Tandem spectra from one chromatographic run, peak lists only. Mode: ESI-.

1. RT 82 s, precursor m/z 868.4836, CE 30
111.0172(9)
116.9286(24)
117.0196(10)
750.5128(9)
750.5544(17)
794.5275(14)
794.5681(100)
794.6007(16)
806.5758(13)
808.6057(6)
808.6367(10)

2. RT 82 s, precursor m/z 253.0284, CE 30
44.0153(11)
59.0204(13)
61.9897(100)
76.9708(7)
79.9579(19)
96.9591(25)
113.0288(5)
173.0712(58)
173.0777(50)

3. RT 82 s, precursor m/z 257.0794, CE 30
82.9650(10)
95.9320(33)
96.9598(100)
136.9789(92)

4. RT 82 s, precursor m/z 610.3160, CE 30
54.0340(32)
98.0220(43)
393.2401(21)
534.1669(100)

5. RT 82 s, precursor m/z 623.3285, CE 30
111.0189(100)
229.1992(3)
253.0888(14)
283.2221(3)
283.2393(8)
327.2263(87)
327.4026(3)
579.2264(7)
579.2570(13)

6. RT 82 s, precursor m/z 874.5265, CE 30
122.9727(18)
143.0348(2)
570.4791(9)
750.5242(15)
750.5530(100)

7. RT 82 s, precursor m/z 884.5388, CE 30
116.9282(22)
132.9966(14)
772.5035(22)
772.5371(100)
785.4502(45)
822.6366(23)
824.6765(34)

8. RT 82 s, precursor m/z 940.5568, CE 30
89.0236(9)
117.0189(46)
161.0073(18)
187.0256(6)
187.9987(68)
188.9988(100)
750.5507(19)
751.5359(39)
940.5678(29)

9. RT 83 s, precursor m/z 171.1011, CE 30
41.9989(9)
54.0392(10)
59.0133(30)
66.0096(5)
96.9616(100)

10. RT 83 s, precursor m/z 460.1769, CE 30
61.9881(100)
403.2504(32)
403.2619(32)

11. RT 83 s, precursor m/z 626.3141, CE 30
61.9889(100)
111.0210(20)
111.0255(9)

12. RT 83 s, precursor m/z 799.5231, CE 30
61.9882(100)
725.5127(6)
725.5279(13)
739.5220(8)
739.5385(30)
752.5634(10)
799.5349(17)

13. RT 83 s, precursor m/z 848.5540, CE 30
96.9598(2)
111.0192(12)
556.4731(6)
736.5264(100)
788.5602(12)
848.5565(7)

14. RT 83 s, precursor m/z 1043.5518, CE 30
111.0178(31)
275.2099(9)
301.2198(18)
327.2351(3)
379.1132(3)
397.1316(10)
655.3231(55)
673.3622(40)
681.3258(5)
681.3698(5)
725.3688(19)
736.5087(33)
931.5279(100)
931.5624(11)
931.5981(5)
983.5635(32)
1043.5455(22)

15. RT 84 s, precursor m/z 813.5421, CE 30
61.9888(100)
739.5034(4)
750.5516(7)
752.5484(3)
753.5576(7)
753.5910(4)
786.5264(6)
813.5440(36)

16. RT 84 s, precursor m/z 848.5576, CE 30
61.9877(3)
111.0178(3)
179.0518(5)
336.2239(5)
736.5363(100)
752.5133(4)
763.4681(6)
774.5259(7)
848.5524(11)

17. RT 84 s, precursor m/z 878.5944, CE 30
111.0186(100)
752.5514(19)
752.5941(10)
772.5292(13)
804.5549(23)
804.5805(7)
804.6190(17)

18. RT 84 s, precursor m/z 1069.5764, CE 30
111.0196(62)
219.0985(10)
275.2029(8)
301.2153(17)
397.1288(19)
655.3482(46)
673.3604(13)
681.3587(23)
699.3396(36)
699.3807(17)
957.5496(100)
1009.5917(21)

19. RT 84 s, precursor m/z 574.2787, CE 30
61.9884(100)
253.0921(4)
275.1970(4)
276.2016(3)
277.2156(4)
278.2169(15)

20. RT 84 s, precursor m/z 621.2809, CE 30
111.0196(40)
513.2485(2)
577.2412(100)

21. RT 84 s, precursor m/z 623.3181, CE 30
111.0196(100)
253.0919(9)
283.2421(6)
327.2300(45)
579.2435(9)

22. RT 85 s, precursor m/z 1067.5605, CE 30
111.0199(51)
397.1319(26)
699.3540(100)
699.3920(5)
866.5159(16)
955.5238(43)
955.5552(17)
1067.5586(21)

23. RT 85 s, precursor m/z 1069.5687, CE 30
111.0193(97)
112.0218(2)
275.1977(6)
301.2163(18)
327.2197(5)
379.1202(7)
397.1155(2)
397.1342(3)
397.1538(3)
572.8728(4)
655.3294(40)
673.3434(13)
673.3610(3)
681.3172(5)
681.3416(11)
681.3610(3)
699.3456(11)
700.3617(6)
957.5446(100)
957.5933(4)
1009.5468(7)
1009.5780(4)
1009.6191(6)
1069.5583(80)

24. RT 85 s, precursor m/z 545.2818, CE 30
59.0141(3)
205.1994(4)
249.1830(100)
253.0927(36)
258.0596(5)
273.1917(12)
275.1924(10)
307.1879(13)
347.2433(8)
545.2755(3)

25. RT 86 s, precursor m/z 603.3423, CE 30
61.9894(4)
111.0211(100)

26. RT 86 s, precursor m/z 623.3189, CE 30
111.0194(100)
253.0927(6)
283.2368(5)
327.2260(29)
579.2446(6)

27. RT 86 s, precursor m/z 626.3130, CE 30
61.9882(100)
111.0198(39)
112.0244(20)
327.2375(29)
401.2291(16)

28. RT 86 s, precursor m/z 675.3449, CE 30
111.0195(100)
398.1290(36)

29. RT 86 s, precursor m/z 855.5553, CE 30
103.0025(3)
116.9243(2)
751.5390(9)
751.5645(5)
780.5913(11)
781.5834(100)
795.5602(2)
795.6116(2)
855.5471(8)
855.5660(4)

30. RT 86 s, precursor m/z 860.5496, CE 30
111.0202(3)
122.9751(2)
464.3167(6)
730.4805(5)
748.5319(100)
772.5182(14)
786.5673(4)
828.5756(21)

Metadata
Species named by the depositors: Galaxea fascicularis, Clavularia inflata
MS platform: ABI Sciex 6600 TripleTOF
Study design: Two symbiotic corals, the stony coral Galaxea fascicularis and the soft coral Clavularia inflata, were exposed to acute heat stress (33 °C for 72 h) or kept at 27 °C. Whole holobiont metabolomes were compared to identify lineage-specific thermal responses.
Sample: material: whole coral holobiont; time: 72 h; method: HILIC, negative mode; treatment: control (27 °C)
Title: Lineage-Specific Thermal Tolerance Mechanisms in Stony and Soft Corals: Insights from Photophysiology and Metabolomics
